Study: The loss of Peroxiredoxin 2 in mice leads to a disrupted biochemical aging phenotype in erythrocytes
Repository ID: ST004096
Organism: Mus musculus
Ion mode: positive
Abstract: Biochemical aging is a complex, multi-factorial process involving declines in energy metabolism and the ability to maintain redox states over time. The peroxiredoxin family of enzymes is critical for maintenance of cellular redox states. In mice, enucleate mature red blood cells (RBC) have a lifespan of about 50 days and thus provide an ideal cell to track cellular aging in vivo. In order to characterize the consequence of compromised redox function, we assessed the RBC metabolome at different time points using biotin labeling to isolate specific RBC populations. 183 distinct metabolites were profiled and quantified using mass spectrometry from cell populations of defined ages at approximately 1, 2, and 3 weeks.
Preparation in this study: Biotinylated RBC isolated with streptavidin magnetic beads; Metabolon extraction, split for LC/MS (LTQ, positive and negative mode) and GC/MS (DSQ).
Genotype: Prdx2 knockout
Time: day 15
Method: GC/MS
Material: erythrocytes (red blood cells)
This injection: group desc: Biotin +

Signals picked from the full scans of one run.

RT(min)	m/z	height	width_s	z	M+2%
13.46	325.0	6.0e4	3	-	-
13.47	55.1	6.5e4	3	-	-
13.47	197.3	6.3e4	1	-	-
13.47	130.1	6.0e4	1	-	-
13.47	428.8	5.9e4	2	-	-
13.48	327.2	9.8e4	2	-	-
13.48	76.5	6.5e4	2	-	-
13.49	117.0	6.4e4	6	-	-
13.50	205.3	1.1e5	3	-	-
13.50	311.3	6.9e4	2	-	-
13.50	429.2	6.8e4	2	-	-
13.51	341.0	2.1e5	6	-	-
13.51	325.2	6.4e4	2	-	-
13.51	265.1	6.5e4	2	-	-
13.51	342.7	7.3e4	1	-	-
13.52	135.1	6.6e4	5	-	-
13.52	145.9	6.0e4	2	-	-
13.52	148.0	7.7e4	3	-	-
13.53	146.5	1.5e5	2	-	-
13.53	133.3	8.9e4	2	-	-
13.54	299.2	7.3e4	3	-	-
13.55	72.2	1.1e5	2	-	-
13.55	324.9	5.9e4	2	-	-
13.55	97.0	6.4e4	1	-	-
13.56	133.0	1.2e5	6	-	-
13.56	327.1	8.5e4	4	-	-
13.57	280.5	9.5e4	3	-	-
13.57	95.4	6.3e4	1	-	-
13.57	311.3	9.4e4	3	-	-
13.58	299.0	7.2e4	1	-	-
13.59	326.1	6.8e4	1	-	-
13.60	342.1	8.5e4	2	-	-
13.60	343.1	8.3e4	1	-	-
13.60	204.6	6.2e4	2	-	-
13.61	221.2	1.2e5	2	-	-
13.61	283.2	1.1e5	4	-	-
13.61	356.2	6.6e4	1	-	-
13.61	77.1	6.1e4	4	-	-
13.61	148.1	9.8e4	6	-	-
13.62	117.0	8.9e4	1	-	-
13.62	192.8	7.4e4	2	-	-
13.63	325.0	1.1e5	2	-	-
13.63	249.2	8.2e4	1	-	-
13.64	206.6	1.8e5	2	-	-
13.64	205.3	6.9e4	2	-	-
13.65	119.1	8.3e4	1	-	-
13.66	95.8	8.8e4	4	-	-
13.66	280.7	7.9e4	2	-	-
13.66	135.1	1.0e5	1	1	-
13.66	146.2	7.1e4	3	-	-
13.66	149.1	6.2e4	3	-	-
13.67	192.8	1.2e5	2	-	-
13.67	221.2	8.4e4	4	-	-
13.67	340.1	6.1e4	1	-	-
13.68	355.1	8.5e4	3	-	-
13.68	192.2	7.1e4	2	-	-
13.68	299.2	8.6e4	7	-	-
13.69	93.1	6.2e4	1	-	-
13.69	222.9	6.1e4	1	-	-
13.70	197.3	6.0e4	3	-	-
13.70	315.1	6.6e4	1	1	-
13.70	196.4	6.4e4	1	-	-
13.71	220.9	8.4e4	3	-	-
13.71	95.2	6.6e4	5	-	-
13.71	324.6	6.1e4	3	-	-
13.72	72.4	1.8e5	3	-	-
13.73	280.7	1.6e5	2	-	-
13.74	267.1	8.6e4	9	-	-
13.74	283.3	6.8e4	1	-	-
13.74	339.4	6.3e4	3	-	-
13.74	327.1	7.4e4	1	-	-
13.74	401.1	6.3e4	1	-	-
13.74	206.2	1.8e5	2	-	-
13.75	77.0	7.3e4	2	-	-
13.75	205.2	1.1e5	2	-	-
13.76	119.0	6.5e4	1	-	-
13.77	265.1	7.2e4	4	-	-
13.78	206.3	2.2e5	3	-	-
13.78	210.1	6.7e4	2	-	-
13.79	77.1	7.0e4	3	-	-
13.79	204.3	6.5e4	2	-	-
13.80	149.1	7.3e4	5	-	-
13.81	266.5	7.2e4	4	-	-
13.82	343.0	6.1e4	6	-	-
13.83	72.3	1.6e5	2	-	-
13.83	146.3	1.0e5	3	-	-
13.83	342.1	9.4e4	3	-	-
13.83	416.1	6.4e4	1	-	-
13.83	221.2	1.0e5	2	-	-
13.84	279.8	6.0e4	2	-	-
13.85	96.1	1.2e5	5	-	-
13.85	205.7	1.2e5	2	-	-
13.85	204.8	6.7e4	1	-	-
13.86	206.4	1.3e5	1	-	-
13.86	130.9	6.5e4	1	-	-
13.86	76.1	5.9e4	1	-	-
13.87	117.1	7.4e4	1	-	-
13.87	145.5	6.0e4	2	-	-
13.88	430.3	6.2e4	2	-	-
13.88	206.1	1.4e5	4	-	-
13.89	326.9	1.5e5	6	-	-
13.89	280.1	8.1e4	3	-	-
13.90	205.2	8.8e4	4	-	-
13.90	204.2	6.8e4	2	-	-
13.90	267.1	1.1e5	6	-	-
13.90	197.2	8.2e4	1	-	-
13.91	220.8	1.1e5	4	-	-
13.91	132.7	8.9e4	2	-	-
13.91	295.2	7.6e4	2	-	-
13.91	354.8	6.9e4	2	-	-
13.92	135.2	8.9e4	1	-	-
13.92	119.2	7.1e4	1	-	-
13.92	269.1	5.9e4	1	-	-
13.93	177.1	8.2e4	2	-	-
13.93	326.0	7.0e4	3	-	-
13.93	249.2	6.9e4	2	-	-
13.93	129.1	6.2e4	3	-	-
13.93	197.2	6.4e4	3	-	-
13.94	132.0	6.5e4	4	-	-
13.95	340.6	1.2e5	1	-	-
13.95	96.8	8.0e4	2	-	-
13.96	343.1	7.6e4	3	-	-
13.98	340.6	1.2e5	1	-	-
13.98	264.8	8.6e4	2	-	-
13.98	280.4	8.5e4	2	-	-
13.98	192.2	8.3e4	3	-	-
13.98	356.2	6.7e4	1	-	-
13.98	131.2	8.0e4	1	-	-
13.98	129.0	6.0e4	1	-	-
13.99	179.2	6.9e4	1	-	-
13.99	55.2	6.5e4	2	-	-
13.99	266.2	5.9e4	2	-	-
14.00	190.8	1.3e5	4	-	-
14.00	326.2	6.6e4	2	-	-
14.01	268.1	6.9e4	1	-	-
14.01	206.2	2.4e5	2	-	-
14.01	325.0	1.2e5	7	-	-
14.01	146.2	1.0e5	5	-	-
14.02	265.2	1.1e5	5	-	-
14.02	279.6	9.0e4	2	-	-
14.02	95.3	5.9e4	2	-	-
14.03	328.0	7.1e4	1	-	-
14.03	72.1	1.5e5	1	-	-
14.03	197.3	8.1e4	1	-	-
14.04	96.8	6.3e4	2	-	-
14.04	205.5	8.8e4	2	-	-
14.06	134.8	6.8e4	2	-	-
14.06	149.2	6.2e4	2	-	-
14.06	177.1	8.3e4	1	-	-
14.06	415.1	8.2e4	3	-	-
14.07	340.5	9.9e4	1	-	-
14.07	343.1	7.6e4	3	-	-
14.07	344.1	6.0e4	1	-	-
14.07	249.2	6.0e4	4	-	-
14.08	145.7	6.0e4	2	-	-
14.09	266.2	8.1e4	3	-	-
14.09	131.2	6.6e4	4	-	-
14.09	280.3	7.9e4	2	-	-
14.09	264.8	7.8e4	4	-	-
14.10	146.6	1.9e5	2	-	-
14.10	267.1	1.6e5	4	-	-
14.10	77.0	7.4e4	5	-	-
14.10	188.7	7.2e4	1	-	-
14.11	116.8	8.8e4	2	-	-
14.11	210.2	6.2e4	2	-	-
14.11	190.2	1.1e5	2	-	-
14.11	340.5	7.6e4	1	-	-
14.12	72.3	2.2e5	3	-	-
14.12	268.1	7.7e4	6	-	-
14.13	146.1	9.6e4	2	-	-
14.13	356.2	5.9e4	1	-	-
14.13	119.2	6.9e4	1	-	-
14.13	163.1	6.3e4	1	-	-
14.14	97.0	8.0e4	3	-	-
14.14	190.6	7.8e4	1	-	-
14.14	489.2	6.4e4	1	-	-
14.15	311.0	8.1e4	1	-	-
14.15	219.3	6.0e4	2	-	-
14.15	298.7	9.1e4	2	-	-
14.15	265.2	1.2e5	1	-	-
14.16	103.0	6.5e4	2	-	-
14.16	249.2	7.8e4	2	-	-
14.17	325.0	1.3e5	5	-	-
14.17	267.4	6.2e4	2	-	-
14.18	117.1	7.7e4	4	-	-
14.18	326.5	5.9e4	2	-	-
14.19	300.2	6.2e4	2	-	-
14.20	429.2	1.7e5	4	1	-
14.20	253.1	7.1e4	3	-	-
14.20	220.2	6.6e4	1	-	-
14.20	279.8	6.6e4	1	-	-
14.21	340.6	1.8e5	2	-	-
14.21	190.4	1.0e5	3	-	-
14.21	59.1	1.0e5	4	-	-
14.21	222.2	6.2e4	1	-	-
14.21	197.1	7.7e4	5	-	-
14.21	401.2	6.7e4	1	-	-
14.21	162.7	6.3e4	1	-	-
14.22	72.4	2.3e5	3	-	-
14.22	280.4	1.8e5	2	-	-
14.22	249.1	1.0e5	3	-	-
14.22	205.7	1.6e5	3	-	-
14.23	295.1	6.8e4	2	-	-
14.23	115.2	7.8e4	2	-	-
14.23	211.2	7.2e4	2	-	-
14.23	328.0	6.9e4	1	-	-
14.23	93.0	7.0e4	2	-	-
14.24	117.1	7.4e4	3	-	-
14.24	399.0	7.0e4	3	-	-
14.24	327.2	6.0e4	2	-	-
14.25	327.0	1.4e5	4	-	-
14.25	357.3	6.2e4	2	-	-
14.25	132.1	6.6e4	1	-	-
14.26	145.4	6.9e4	2	-	-
14.26	325.0	1.7e5	4	-	-
14.26	190.4	8.9e4	1	-	-
14.27	251.1	9.6e4	2	-	-
14.28	132.6	1.1e5	2	-	-
14.28	146.3	9.8e4	2	-	-
14.28	210.0	9.0e4	1	-	-
14.28	428.8	8.2e4	2	-	-
14.28	129.1	6.5e4	4	-	-
14.29	280.2	1.6e5	3	-	-
14.29	149.1	1.0e5	3	-	-
14.29	72.3	1.7e5	2	-	-
14.29	179.2	8.0e4	2	-	-
14.29	266.1	6.9e4	2	-	-
14.29	284.2	6.6e4	1	-	-
14.30	431.2	6.0e4	2	-	-
14.30	265.1	1.4e5	7	-	-
14.30	190.3	1.2e5	1	-	-
14.30	429.7	6.4e4	2	-	-
14.30	192.4	9.2e4	2	-	-
14.30	340.0	7.5e4	1	-	-
14.30	87.2	6.4e4	1	-	-
14.31	149.4	6.5e4	2	-	-
14.31	356.2	7.2e4	2	-	-
14.31	93.1	6.7e4	4	-	-
14.31	189.1	6.4e4	1	-	-
14.32	280.3	1.8e5	2	-	-
14.32	325.1	1.5e5	3	-	-
14.32	71.9	1.1e5	2	-	-
14.32	268.0	7.1e4	6	-	-
14.32	315.2	6.7e4	1	-	-
14.32	95.1	6.8e4	2	-	-
14.32	96.9	6.6e4	2	-	-
14.32	165.1	6.1e4	9	-	-
14.33	119.0	9.6e4	3	-	-
14.33	178.2	6.2e4	1	-	-
14.33	134.7	7.9e4	3	-	-
14.33	197.1	7.2e4	2	-	-
14.34	299.1	1.6e5	13	-	-
14.34	190.4	1.5e5	2	-	-
14.34	132.2	7.7e4	7	-	-
14.34	266.1	7.2e4	3	-	-
14.34	55.1	1.1e5	1	-	-
14.34	238.7	6.4e4	3	-	-
14.35	279.2	7.6e4	5	-	-
14.35	97.0	6.2e4	1	-	-
14.35	146.3	1.2e5	2	-	-
14.35	163.1	8.2e4	2	-	-
14.35	85.0	7.2e4	1	-	-
14.35	431.0	6.7e4	2	-	-
14.35	219.1	6.8e4	3	-	-
14.36	204.9	1.4e5	7	-	-
14.36	401.2	6.5e4	6	-	-
14.37	77.0	7.3e4	4	-	-
14.38	118.9	1.0e5	1	-	-
14.38	129.0	9.9e4	2	-	-
14.38	279.7	8.4e4	3	-	-
14.38	253.1	9.2e4	7	-	-
14.38	93.1	6.5e4	1	-	-
14.38	217.4	5.9e4	2	-	-
14.39	221.2	1.5e5	7	-	-
14.39	177.1	1.2e5	2	-	-
14.39	205.2	1.5e5	7	-	-
14.39	188.9	6.3e4	2	-	-
14.40	356.1	7.3e4	4	-	-
14.40	266.1	6.9e4	2	-	-
14.40	295.0	6.3e4	1	-	-
14.40	315.2	1.6e5	1	1	22
14.40	169.2	1.2e5	1	1	-
14.40	258.2	8.4e4	1	1	-
14.41	131.0	7.8e4	5	-	-
14.41	71.1	6.0e4	3	-	-
14.41	314.3	5.9e4	2	-	-
14.41	59.1	1.0e5	3	-	-
14.42	251.0	1.0e5	6	-	-
14.42	278.1	7.4e4	2	-	-
14.42	326.1	9.3e4	3	-	-
14.42	284.2	5.9e4	1	-	-
14.42	340.2	1.0e5	5	-	-
14.43	210.2	9.4e4	2	-	-
14.43	195.1	8.2e4	2	-	-
14.43	201.3	6.0e4	2	-	-
14.44	132.3	9.8e4	2	-	-
14.44	211.1	8.1e4	1	-	-
14.44	223.0	7.9e4	1	-	-
14.45	179.0	7.1e4	1	-	-
14.45	96.9	6.8e4	6	-	-
14.45	145.2	6.4e4	1	-	-
14.45	120.3	6.0e4	1	-	-
14.45	280.1	9.7e4	2	-	-
14.45	415.1	9.6e4	5	-	-
14.45	197.2	7.9e4	4	-	-
14.46	192.2	1.4e5	6	-	-
14.46	429.2	1.9e5	3	-	-
14.46	324.5	6.4e4	2	-	-
14.47	222.2	8.1e4	3	-	-
14.47	269.1	6.8e4	3	-	-
14.47	87.3	6.5e4	1	-	-
14.47	399.1	6.3e4	1	-	-
14.47	103.1	6.4e4	8	-	-
14.48	251.2	7.2e4	3	-	-
14.48	340.5	1.2e5	2	-	-
14.49	268.2	1.1e5	2	-	-
14.49	279.4	7.0e4	2	-	-
14.49	430.2	1.4e5	2	-	-
14.50	267.1	1.9e5	13	-	-
14.50	190.3	1.1e5	2	-	-
14.50	416.1	7.7e4	1	-	-
14.50	134.2	8.5e4	3	-	-
14.50	145.1	6.9e4	2	-	-
14.51	340.1	7.5e4	3	-	-
14.51	129.1	6.7e4	2	-	-
14.52	146.1	8.5e4	2	-	-
14.52	197.2	8.1e4	2	-	-
14.52	96.5	1.3e5	2	-	-
14.52	279.3	6.5e4	3	-	-
14.53	131.1	6.6e4	2	-	-
14.54	280.1	1.1e5	4	-	-
14.54	205.0	1.6e5	4	-	-
14.54	431.2	8.7e4	2	1	-
14.54	339.4	8.4e4	2	-	-
14.55	264.5	1.2e5	1	-	-
14.55	190.1	8.5e4	2	-	-
14.55	192.2	1.2e5	3	-	-
14.55	115.1	8.0e4	2	-	-
14.55	146.5	1.4e5	2	-	-
14.55	249.2	1.1e5	2	-	-
14.55	266.2	8.4e4	2	-	-
14.55	165.1	6.0e4	2	-	-
14.56	120.0	6.0e4	1	-	-
14.56	329.1	6.0e4	3	-	-
14.57	315.1	6.9e4	2	-	-
14.57	415.0	1.2e5	1	-	-
14.57	95.0	6.8e4	1	-	-
14.57	503.3	6.5e4	3	-	-
14.57	176.2	6.2e4	5	-	-
14.58	340.3	1.1e5	2	-	-
14.58	223.0	7.0e4	2	-	-
14.58	131.4	6.9e4	1	-	-
14.58	96.8	6.9e4	2	-	-
14.58	72.2	2.1e5	7	-	-
14.58	428.0	6.6e4	1	-	-
14.58	81.2	6.1e4	1	-	-
14.58	178.1	6.0e4	2	-	-
14.59	204.1	8.9e4	5	-	-
14.59	268.1	7.8e4	3	-	-
14.60	210.2	7.2e4	3	-	-
14.60	311.2	6.1e4	1	-	-
14.60	428.9	1.4e5	2	-	-
14.60	279.5	9.7e4	2	-	-
14.60	269.2	8.5e4	2	-	-
14.60	324.6	1.2e5	2	-	-
14.60	416.2	6.5e4	4	-	-
14.60	313.1	6.2e4	2	-	-
14.61	430.0	7.9e4	2	-	-
14.61	430.6	7.3e4	2	-	-
14.61	354.8	1.1e5	2	-	-
14.61	280.2	7.9e4	2	-	-
14.61	401.1	7.3e4	2	-	-
14.61	251.2	7.1e4	2	-	-
14.62	146.0	1.1e5	1	-	-
14.62	203.3	6.1e4	3	-	-
14.62	356.2	9.9e4	2	-	-
14.62	176.5	7.2e4	2	-	-
14.62	95.1	6.6e4	3	-	-
14.62	71.2	6.3e4	3	-	-
14.62	248.4	6.0e4	1	-	-
14.63	340.1	9.7e4	1	-	-
14.63	430.8	7.3e4	1	1	-
14.63	118.2	6.8e4	1	-	-
14.63	264.2	6.0e4	1	-	-
14.64	146.2	1.6e5	3	-	-
14.64	284.2	6.3e4	1	-	-
14.64	165.2	6.1e4	2	-	-
14.64	428.5	7.3e4	1	-	-
14.65	223.1	6.8e4	3	-	-
14.65	279.9	8.3e4	4	-	-
14.65	145.2	7.3e4	4	-	-
14.65	117.0	1.1e5	3	-	-
14.66	119.0	2.5e5	2	-	-
14.66	177.1	1.8e5	2	-	-
14.66	134.1	1.3e5	1	-	-
14.66	204.5	1.2e5	3	-	-
14.66	223.5	9.3e4	1	1	-
14.66	217.2	7.5e4	1	-	-
14.66	85.1	7.3e4	1	-	-
14.66	105.2	7.2e4	1	-	-
